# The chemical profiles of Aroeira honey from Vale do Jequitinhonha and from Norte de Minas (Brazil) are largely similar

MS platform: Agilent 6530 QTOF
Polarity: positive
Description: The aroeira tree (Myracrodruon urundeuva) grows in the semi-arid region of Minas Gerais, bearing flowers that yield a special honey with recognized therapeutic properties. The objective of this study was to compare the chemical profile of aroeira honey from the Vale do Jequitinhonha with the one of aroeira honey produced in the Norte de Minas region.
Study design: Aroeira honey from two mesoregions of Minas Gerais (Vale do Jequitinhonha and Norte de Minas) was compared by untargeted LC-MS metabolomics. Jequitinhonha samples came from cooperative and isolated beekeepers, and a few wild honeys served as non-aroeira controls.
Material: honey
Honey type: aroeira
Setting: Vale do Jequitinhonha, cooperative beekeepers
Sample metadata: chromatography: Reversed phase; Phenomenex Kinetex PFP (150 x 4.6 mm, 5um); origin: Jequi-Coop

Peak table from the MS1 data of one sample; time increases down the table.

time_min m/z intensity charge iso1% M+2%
8.41 231.120 1.5e3 - - -
8.41 245.103 1.4e3 - - -
8.41 315.157 1.2e3 - - -
8.41 166.959 1.2e3 - - -
8.41 319.131 1.0e3 - - -
8.41 311.139 1.0e3 - - -
8.42 355.186 2.9e3 1 20 -
8.43 279.136 2.1e3 - - -
8.43 283.176 2.1e3 - - -
8.43 129.103 1.4e3 - - -
8.43 400.151 1.3e3 - - -
8.43 137.965 1.2e3 - - -
8.44 149.058 1.9e3 - - -
8.44 289.091 1.6e3 - - -
8.44 109.065 1.4e3 - - -
8.44 152.980 1.4e3 - - -
8.44 227.174 9.0e2 - - -
8.44 357.102 8.8e2 - - -
8.45 509.178 2.0e3 1 42 -
8.45 391.284 1.9e3 - - -
8.45 499.143 1.8e3 1 40 -
8.45 146.058 9.7e2 - - -
8.45 136.074 8.8e2 - - -
8.45 170.995 1.1e3 - - -
8.45 321.153 9.3e2 - - -
8.46 135.044 1.7e3 - - -
8.46 138.965 1.1e3 - - -
8.47 507.265 1.2e3 - - -
8.47 109.030 1.2e3 - - -
8.48 122.055 1.3e3 - - -
8.48 150.129 8.8e2 - - -
8.49 217.103 1.5e3 - - -
8.49 123.117 1.2e3 - - -
8.50 229.100 9.0e2 - - -
8.50 317.114 3.2e3 - - -
8.50 445.797 2.1e3 - - -
8.50 261.129 1.9e3 - - -
8.50 140.957 1.0e3 - - -
8.51 325.119 2.8e3 - - -
8.51 141.961 1.2e3 - - -
8.51 216.980 1.2e3 - - -
8.51 234.148 1.2e3 - - -
8.51 273.184 1.2e3 - - -
8.51 167.035 1.1e3 - - -
8.51 207.034 1.1e3 - - -
8.51 179.072 1.0e3 - - -
8.51 171.094 9.6e2 - - -
8.51 241.099 9.0e2 - - -
8.53 324.148 1.5e3 - - -
8.53 136.112 1.3e3 - - -
8.53 303.145 1.1e3 - - -
8.53 342.153 1.0e3 - - -
8.54 320.137 1.2e3 - - -
8.55 169.078 2.3e3 - - -
8.55 114.066 1.2e3 - - -
8.55 349.096 1.2e3 - - -
8.55 109.102 1.1e3 - - -
8.55 332.133 1.0e3 - - -
8.56 310.130 9.0e2 - - -
8.56 479.167 1.4e3 - - -
8.56 241.096 9.9e2 - - -
8.57 135.081 1.5e3 - - -
8.57 297.031 1.3e3 - - -
8.58 122.968 9.7e2 - - -
8.59 161.106 1.6e3 - - -
8.59 335.167 1.2e3 - - -
8.59 481.186 9.8e2 - - -
8.59 345.042 8.9e2 - - -
8.60 347.124 2.0e3 - - -
8.60 341.024 1.3e3 - - -
8.60 103.055 1.1e3 - - -
8.60 116.056 1.1e3 - - -
8.61 289.120 3.5e3 - - -
8.61 373.183 2.9e3 - - -
8.61 227.079 2.8e3 1 19 -
8.61 131.071 2.4e3 - - -
8.61 399.128 1.1e3 - - -
8.61 425.144 1.1e3 - - -
8.61 104.107 9.0e2 - - -
8.61 128.143 1.2e3 - - -
8.61 121.086 1.2e3 - - -
8.61 301.003 8.9e2 - - -
8.63 151.075 1.1e3 - - -
8.64 275.048 2.1e3 - - -
8.64 193.930 9.2e2 - - -
8.64 158.154 9.1e2 - - -
8.64 223.064 8.9e2 - - -
8.64 151.078 8.8e2 - - -
8.65 317.113 3.0e3 - - -
8.65 176.072 8.8e2 - - -
8.66 280.147 1.9e3 - - -
8.66 265.022 1.2e3 - - -
8.66 333.146 1.2e3 - - -
8.66 123.118 1.0e3 - - -
8.66 161.060 1.4e3 - - -
8.66 144.103 1.0e3 - - -
8.66 170.998 9.0e2 - - -
8.66 204.889 8.7e2 - - -
8.67 219.048 8.6e2 - - -
8.68 371.168 3.4e3 - - -
